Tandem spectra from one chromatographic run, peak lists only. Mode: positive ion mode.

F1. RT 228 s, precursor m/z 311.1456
{156.0753, 100}
{156.0090, 42}
{108.0432, 36}
{92.0470, 20}
{245.1030, 12}
{154.0585, 11}
{155.0660, 11}
{230.0794, 8}
{173.0571, 7}
{218.0238, 6}
{157.0749, 5}
{127.0493, 4}

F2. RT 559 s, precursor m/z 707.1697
{707.1685, 100}
{357.0688, 6}
{209.0765, 4}
{355.0709, 3}
{287.0077, 3}
{225.0450, 3}
{431.0853, 3}
{705.3784, 2}
{361.0248, 2}
{181.0853, 2}
{356.0704, 2}
{345.1479, 2}
{421.2286, 2}
{184.0723, 2}
{223.0622, 2}
{211.0914, 2}
{704.3471, 2}
{91.0577, 2}
{253.1005, 2}
{237.1082, 2}
{281.0535, 2}

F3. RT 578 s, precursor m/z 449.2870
{449.2881, 100}
{123.0410, 10}
{337.1618, 7}
{281.1299, 6}
{447.3382, 6}
{329.1667, 5}
{221.1059, 5}

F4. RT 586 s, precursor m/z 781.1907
{781.1891, 100}
{123.0394, 11}
{356.0750, 10}
{287.0070, 9}
{137.0571, 8}
{357.0716, 8}
{253.1029, 8}
{209.0761, 7}
{197.0762, 7}
{355.0672, 7}
{237.1047, 6}
{184.0697, 6}
{295.1521, 6}
{373.1024, 6}
{269.1309, 6}
{179.0643, 5}
{225.0417, 5}
{195.0965, 5}
{221.1078, 5}
{359.0681, 5}
{224.0602, 5}
{235.1327, 5}

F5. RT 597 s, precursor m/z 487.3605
{487.3612, 100}
{209.0759, 16}
{181.0814, 9}
{123.0404, 9}
{197.0739, 7}
{485.3495, 6}
{251.1252, 5}
{255.1164, 5}
{139.0716, 5}
{121.0633, 4}
{123.1171, 4}
{237.1099, 4}

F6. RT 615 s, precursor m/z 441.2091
{237.1066, 100}
{123.0408, 85}
{179.0652, 60}
{195.0962, 59}
{137.0549, 52}
{267.1198, 49}
{181.0833, 46}
{121.0629, 44}
{193.0833, 43}
{209.0805, 42}
{293.1334, 39}
{165.0888, 38}
{223.0921, 37}
{164.0796, 31}
{265.1021, 29}
{441.2121, 29}

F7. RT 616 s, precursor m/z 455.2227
{209.0782, 100}
{123.0413, 96}
{181.0791, 59}
{183.0610, 54}
{455.2203, 50}
{253.1403, 44}
{197.0766, 37}
{179.1003, 36}
{137.0534, 36}
{195.0622, 36}
{149.0561, 35}
{219.0994, 34}
{323.1472, 34}
{177.0876, 31}
{267.1172, 31}
{254.1425, 30}
{195.0968, 29}

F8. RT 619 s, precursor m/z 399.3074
{399.3059, 100}
{121.0622, 14}
{165.0888, 10}
{123.0395, 10}
{237.1088, 6}
{207.0972, 6}
{89.0574, 5}
{197.0775, 5}
{179.0689, 5}
{193.0830, 5}
{397.2854, 4}
{137.0563, 4}

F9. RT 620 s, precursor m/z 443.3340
{443.3335, 100}
{121.0625, 8}
{255.1224, 8}
{179.0682, 6}
{123.0437, 6}
{114.0655, 5}
{235.1308, 5}
{311.1513, 4}
{221.1086, 4}
{315.1800, 4}
{181.0841, 4}
{139.0753, 4}
{197.0788, 4}
{165.0501, 3}

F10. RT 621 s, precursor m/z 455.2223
{123.0388, 100}
{181.0821, 69}
{209.0767, 56}
{197.0791, 38}
{251.1224, 36}
{453.2458, 34}
{137.0535, 31}
{139.0703, 30}
{179.0649, 28}
{326.1831, 26}
{267.1203, 25}
{195.0947, 23}
{207.0203, 23}
{125.0216, 22}
{307.1504, 22}
{193.0820, 21}
{109.0643, 21}
{253.1031, 21}

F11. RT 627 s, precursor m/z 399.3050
{399.3057, 100}
{121.0635, 17}
{209.0755, 15}
{123.0392, 9}
{183.0638, 7}
{397.1789, 6}
{207.0986, 5}

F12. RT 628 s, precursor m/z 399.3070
{399.3056, 100}
{121.0632, 18}
{210.0791, 7}
{267.1192, 6}
{255.1143, 5}
{123.0396, 5}
{97.1012, 4}
{165.0903, 4}

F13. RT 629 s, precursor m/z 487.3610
{487.3576, 100}
{209.0744, 10}
{197.0757, 10}
{123.0402, 8}
{223.0878, 5}
{237.1097, 5}
{279.1543, 5}
{123.0770, 4}

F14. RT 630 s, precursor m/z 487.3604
{487.3599, 100}
{123.0397, 10}
{197.0779, 9}
{209.0754, 5}
{267.1161, 5}
{223.0901, 5}
{253.1029, 5}

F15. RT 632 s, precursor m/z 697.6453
{697.6434, 100}
{123.0404, 10}
{177.0856, 8}
{253.1016, 6}
{237.1073, 5}
{305.1349, 5}
{209.0734, 5}
{293.1296, 5}
{383.1650, 4}
{309.1663, 4}
{181.0812, 4}
{137.0552, 4}
{191.0638, 4}
{251.1150, 4}
{253.1380, 4}
{341.1571, 4}

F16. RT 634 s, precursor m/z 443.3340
{443.3344, 100}
{123.0403, 7}
{137.0540, 5}
{237.1057, 4}
{125.0184, 4}
{441.2601, 4}
{295.1549, 4}
{255.1231, 3}
{138.0656, 3}
{181.0829, 3}
{251.1184, 3}
{179.0676, 3}
{177.0861, 3}
{297.1128, 3}

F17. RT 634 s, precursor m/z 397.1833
{121.0644, 100}
{209.0784, 91}
{89.0597, 65}
{123.0399, 61}
{133.0834, 46}
{195.0999, 37}
{267.1190, 36}
{397.1819, 34}
{165.0899, 34}
{395.2027, 33}
{181.0812, 30}

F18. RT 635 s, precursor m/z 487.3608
{487.3600, 100}
{123.0395, 6}
{123.0793, 6}
{181.0800, 5}
{237.1097, 4}
{209.0792, 4}

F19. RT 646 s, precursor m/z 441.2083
{123.0397, 100}
{181.0844, 44}
{237.1082, 43}
{195.0996, 39}
{255.1169, 38}
{311.1467, 38}
{439.2268, 37}
{223.0959, 37}
{251.1236, 37}
{121.0643, 34}
{267.1203, 32}
{441.2033, 30}
{197.0761, 30}
{193.0791, 30}
{209.1131, 26}
{295.1172, 26}
{137.0539, 25}
{207.1012, 25}
{133.0848, 25}

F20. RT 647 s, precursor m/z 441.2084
{123.0408, 100}
{209.0762, 56}
{121.0616, 56}
{197.0762, 45}
{237.1093, 42}
{177.0854, 38}
{251.0893, 35}
{267.1172, 35}
{439.2687, 34}
{133.0807, 34}
{439.1880, 33}
{181.0843, 32}
{441.2075, 29}
{251.1236, 28}
{253.1406, 28}
{439.2296, 28}
{137.0567, 28}
{193.0835, 27}
{165.0521, 26}
{223.0926, 25}
{179.0637, 23}

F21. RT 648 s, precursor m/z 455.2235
{123.0382, 100}
{209.0781, 66}
{453.2010, 51}
{137.0537, 50}
{453.2386, 47}
{237.1067, 46}
{239.1393, 45}
{267.1128, 40}
{223.0992, 37}
{114.0624, 35}
{265.1058, 35}
{183.0620, 34}
{181.0874, 34}
{221.1160, 34}
{295.1440, 32}
{309.1283, 30}

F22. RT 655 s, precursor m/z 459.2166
{457.3485, 100}
{123.0399, 10}
{237.1074, 9}
{197.0759, 9}
{255.1161, 8}
{195.1012, 6}
{114.0642, 6}
{269.1335, 6}
{179.0669, 6}
{251.1268, 6}
{194.0923, 5}

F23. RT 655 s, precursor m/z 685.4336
{685.4338, 100}
{685.6046, 1}
{685.5749, 1}

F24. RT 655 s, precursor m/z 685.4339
{685.4335, 100}

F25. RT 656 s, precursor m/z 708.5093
{607.3893, 100}
{551.3270, 89}
{495.2641, 77}
{663.4506, 69}
{608.3926, 39}
{552.3302, 37}
{664.4542, 33}
{496.2684, 26}
{708.5106, 16}
{439.2020, 13}
{665.4670, 6}
{553.3284, 6}
{609.3859, 5}
{497.2669, 4}
{440.1995, 3}
{687.4713, 3}
{383.1307, 3}
{181.0829, 3}
{123.0787, 2}
{123.0370, 2}
{309.1363, 2}
{193.0806, 2}

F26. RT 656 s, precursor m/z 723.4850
{685.4340, 100}
{686.4371, 33}
{607.3887, 19}
{551.3256, 19}
{495.2641, 15}
{663.4531, 15}
{608.3912, 8}
{552.3300, 8}
{496.2650, 6}
{664.4530, 6}
{687.4415, 3}
{439.1980, 3}
{553.3340, 2}
{665.4645, 1}
{609.3924, 1}

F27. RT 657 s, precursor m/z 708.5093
{607.3899, 100}
{551.3259, 98}
{495.2649, 82}
{663.4500, 69}
{552.3311, 41}
{608.3921, 34}
{664.4535, 30}
{496.2671, 28}
{708.5148, 22}
{439.2021, 18}
{665.4564, 11}
{553.3290, 10}
{440.2085, 7}
{123.0384, 6}
{609.3995, 6}
{311.1453, 5}
{495.1707, 4}
{687.4741, 4}
{283.1175, 3}
{165.0850, 3}
{197.0772, 3}
{379.1747, 3}

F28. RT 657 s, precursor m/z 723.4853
{685.4333, 100}
{686.4374, 33}
{551.3260, 19}
{495.2643, 18}
{607.3885, 16}
{663.4524, 13}
{608.3909, 7}
{552.3281, 7}
{496.2684, 5}
{664.4537, 5}
{439.2007, 3}
{687.4388, 3}
{609.4005, 2}
{665.4619, 2}
{553.3327, 1}
{123.0393, 1}
{497.2654, 1}
{193.0839, 1}

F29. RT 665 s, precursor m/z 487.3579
{487.3612, 100}
{209.0771, 10}
{123.0386, 8}
{197.0755, 7}
{193.0822, 6}
{195.0956, 6}
{179.0638, 5}
{183.0638, 5}
{137.0525, 4}
{485.1947, 4}

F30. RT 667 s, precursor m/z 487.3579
{487.3593, 100}
{223.0921, 5}
{281.1351, 4}
{283.1185, 4}
{193.0784, 3}

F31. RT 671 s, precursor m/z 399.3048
{399.3064, 100}
{123.0405, 13}
{197.0787, 12}
{209.0750, 10}
{193.0826, 8}
{237.1082, 7}
{181.0834, 6}
{255.1210, 5}

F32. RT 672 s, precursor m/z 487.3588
{487.3591, 100}
{123.0381, 10}
{209.0759, 8}
{193.0832, 5}
{181.0813, 4}
{485.3840, 3}
{283.1136, 3}
{485.2552, 3}

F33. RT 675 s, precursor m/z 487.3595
{487.3597, 100}
{197.0778, 8}
{123.0391, 6}
{485.2708, 5}
{485.3317, 5}
{211.0924, 4}
{237.1059, 4}
{207.0976, 3}

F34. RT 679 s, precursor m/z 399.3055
{399.3061, 100}
{237.1098, 11}
{123.0377, 9}
{121.0631, 7}
{397.2888, 7}
{165.0504, 6}
{253.1075, 6}
{311.1469, 6}
{239.0900, 5}
{183.0625, 5}
{231.0608, 5}
{197.0751, 5}

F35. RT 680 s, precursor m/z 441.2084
{123.0394, 100}
{237.1064, 77}
{197.0767, 53}
{183.0616, 51}
{137.0553, 50}
{121.0602, 47}
{439.1982, 44}
{165.0495, 40}
{311.1494, 34}
{267.1182, 33}
{233.1888, 32}
{209.0774, 32}
{193.0787, 31}
{441.2066, 29}
{438.2232, 28}
{207.0950, 26}

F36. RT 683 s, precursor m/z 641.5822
{641.5835, 100}
{123.0393, 17}
{197.0752, 12}
{209.0769, 9}
{193.0850, 9}
{211.0917, 9}
{311.1462, 7}
{124.0436, 7}
{283.2652, 7}
{237.1082, 6}
{639.4066, 6}
{351.1752, 6}
{325.1528, 6}
{195.0972, 6}
{207.0948, 6}
{383.2042, 6}
{323.1459, 6}
{337.1624, 5}
{639.5338, 5}

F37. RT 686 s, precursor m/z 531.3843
{531.3868, 100}
{123.0399, 14}
{255.1193, 9}
{197.0761, 9}
{195.0992, 7}
{181.0805, 7}
{529.4211, 6}
{223.0954, 6}
{267.1196, 5}
{529.3965, 5}
{124.0453, 4}
{311.1440, 4}
{253.1059, 4}
{528.4597, 4}
{211.0926, 4}
{221.1111, 4}
{347.1831, 4}
{193.0805, 4}
{271.0859, 4}

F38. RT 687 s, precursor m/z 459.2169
{457.3466, 100}
{137.0557, 9}
{197.0746, 9}
{255.1213, 8}
{123.0401, 8}
{457.2673, 7}
{195.1020, 6}
{181.0837, 5}
{223.0943, 5}
{179.0646, 5}
{457.2255, 4}
{211.0947, 4}
{237.1051, 4}
{269.1336, 4}

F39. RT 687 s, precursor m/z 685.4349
{685.4332, 100}
{683.6333, 22}
{197.0779, 14}
{325.1634, 13}
{683.5903, 12}
{123.0407, 9}
{253.1049, 8}
{683.3495, 8}
{255.1200, 7}
{137.0552, 6}
{309.1699, 6}
{223.0924, 6}
{683.5264, 5}
{211.0909, 5}
{235.1258, 5}

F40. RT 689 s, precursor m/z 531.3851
{531.3864, 100}
{181.0820, 14}
{123.0372, 9}
{325.1512, 9}
{529.3735, 7}
{211.0928, 6}
{529.4586, 6}
{191.0633, 5}
{241.1123, 5}

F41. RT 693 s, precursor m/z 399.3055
{399.3074, 100}
{123.0397, 11}
{165.0487, 7}
{195.0970, 7}
{137.0514, 6}
{307.1071, 5}
{397.1951, 5}
{209.0759, 5}
{265.1075, 5}
{197.0755, 5}
{211.0930, 4}

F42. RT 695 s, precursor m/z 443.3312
{443.3349, 100}
{123.0386, 12}
{255.1191, 6}
{181.0808, 5}
{137.0560, 4}
{237.1034, 4}
{138.0574, 4}
{197.0735, 3}
{238.1136, 3}
{183.0610, 3}
{311.1427, 3}

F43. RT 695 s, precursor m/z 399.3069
{399.3075, 100}
{123.0406, 14}
{121.0617, 10}
{209.0798, 9}
{207.0974, 6}
{197.0764, 6}
{239.0861, 6}
{181.0836, 5}

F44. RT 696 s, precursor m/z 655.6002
{655.5972, 100}
{293.1327, 4}
{237.1075, 4}
{267.1162, 3}
{653.5781, 3}
{179.0674, 3}
{135.0375, 3}
{179.0984, 2}
{123.0384, 2}
{223.0893, 2}
{209.0796, 2}
{287.0844, 2}
{253.1014, 2}
{133.0851, 2}
{164.0780, 2}
{277.1399, 2}

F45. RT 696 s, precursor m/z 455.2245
{123.0388, 100}
{267.1202, 92}
{453.2063, 87}
{177.0881, 82}
{209.0724, 74}
{179.0672, 70}
{181.0807, 67}
{197.0723, 55}
{193.0815, 53}
{325.1630, 49}

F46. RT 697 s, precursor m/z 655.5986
{655.6004, 100}
{123.0406, 13}
{181.0796, 6}
{209.0753, 5}
{179.0639, 4}
{221.1149, 4}
{165.0451, 4}
{237.1124, 4}
{309.1635, 3}
{337.1643, 3}
{295.1555, 3}
{321.1618, 3}
{369.1729, 3}

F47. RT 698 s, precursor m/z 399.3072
{399.3076, 100}
{123.0414, 14}
{137.0562, 9}
{397.1858, 8}
{121.0631, 7}
{209.0818, 6}
{255.1222, 5}
{271.1530, 5}
{207.0969, 5}

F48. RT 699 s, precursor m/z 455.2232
{123.0399, 100}
{137.0561, 72}
{267.1156, 59}
{209.0810, 57}
{223.0889, 46}
{181.0793, 46}
{197.0764, 45}
{453.2148, 44}
{255.1165, 44}
{237.1085, 43}
{179.0639, 39}
{251.0835, 36}
{277.1392, 35}
{455.2234, 32}
{307.1570, 29}
{323.1443, 28}

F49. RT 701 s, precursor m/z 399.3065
{399.3063, 100}
{183.0629, 10}
{267.1204, 9}
{123.0431, 8}
{193.0807, 7}
{237.1071, 7}
{197.0805, 6}
{209.0782, 6}
{253.1015, 5}
{149.0925, 5}

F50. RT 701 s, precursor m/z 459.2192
{457.3492, 100}
{197.0783, 16}
{123.0386, 16}
{255.1167, 8}
{181.0826, 7}
{121.0652, 6}
{309.1678, 5}
{295.1496, 5}

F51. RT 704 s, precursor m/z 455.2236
{123.0433, 100}
{251.1239, 60}
{455.2271, 58}
{295.1526, 54}
{209.0744, 53}
{195.0986, 50}
{453.2438, 50}
{237.1108, 41}
{223.0914, 40}
{253.1036, 35}
{453.3637, 35}
{269.1358, 34}
{296.1522, 33}
{251.0904, 31}
{253.1456, 31}
{179.0660, 30}
{193.0866, 29}

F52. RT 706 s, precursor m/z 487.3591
{487.3576, 100}
{123.0414, 13}
{255.1190, 6}
{181.0826, 6}
{209.0771, 4}
{173.0172, 4}
{223.0912, 4}
{253.1415, 4}
{125.0152, 4}
{179.0635, 3}

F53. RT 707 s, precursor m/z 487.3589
{487.3586, 100}
{123.0404, 6}
{137.0562, 6}
{195.0957, 5}
{255.1222, 4}

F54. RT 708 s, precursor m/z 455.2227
{123.0395, 100}
{237.1094, 64}
{179.0663, 61}
{181.0826, 51}
{193.0845, 46}
{209.0751, 45}
{165.0527, 41}
{223.0918, 36}
{163.0674, 31}
{197.0745, 30}
{267.1150, 27}
{455.2245, 27}
{255.1221, 27}
{251.1163, 26}
{453.1945, 25}
{137.0562, 25}
{295.1482, 24}
{452.2977, 24}

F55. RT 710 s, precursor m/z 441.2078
{123.0395, 100}
{251.1250, 91}
{237.1057, 78}
{197.0768, 71}
{181.0806, 67}
{121.0619, 53}
{193.0799, 41}
{267.1180, 40}
{195.0977, 40}
{325.1580, 40}
{177.0831, 38}
{133.0862, 34}
{309.1269, 30}
{439.2512, 30}

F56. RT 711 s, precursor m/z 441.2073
{193.0805, 100}
{123.0400, 75}
{237.1070, 72}
{209.0772, 48}
{255.1211, 40}
{121.0592, 29}
{235.1234, 29}
{267.1172, 28}
{295.1161, 28}
{124.0427, 27}
{191.0640, 27}
{439.2250, 27}
{181.0799, 26}
{177.0893, 26}
{164.0811, 25}
{311.1479, 25}
{307.1522, 24}
{251.1255, 24}
{183.0685, 24}
{139.0681, 23}
{381.1826, 23}
{133.0803, 23}

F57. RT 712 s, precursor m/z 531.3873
{531.3850, 100}
{123.0400, 16}
{181.0800, 9}
{209.0801, 7}
{197.0756, 7}
{251.1242, 6}
{237.1109, 6}
{529.4554, 6}
{179.0663, 5}
{195.0980, 5}
{255.1177, 5}
{529.3760, 4}
{231.0602, 4}
{529.2537, 4}

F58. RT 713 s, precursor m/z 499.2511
{209.0766, 100}
{181.0829, 94}
{497.2383, 72}
{123.0397, 63}
{193.0854, 57}
{195.0966, 57}
{163.0694, 53}
{497.2753, 48}
{179.0671, 45}
{253.1003, 40}
{293.1374, 40}
{221.1139, 31}
{309.1348, 30}
{499.2501, 29}
{255.1108, 28}

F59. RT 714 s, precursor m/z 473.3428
{473.3440, 100}
{123.0401, 12}
{255.1118, 7}
{181.0792, 6}
{267.1198, 5}
{177.0902, 5}
{121.0990, 5}
{209.0788, 5}

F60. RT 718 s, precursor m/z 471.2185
{209.0751, 100}
{469.2392, 68}
{123.0400, 65}
{181.0858, 61}
{323.1411, 52}
{133.0851, 41}
{137.0582, 40}
{165.0496, 40}

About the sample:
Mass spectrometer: maXis
Run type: blank
Study: Urine Storage Study 5.16.22
Repository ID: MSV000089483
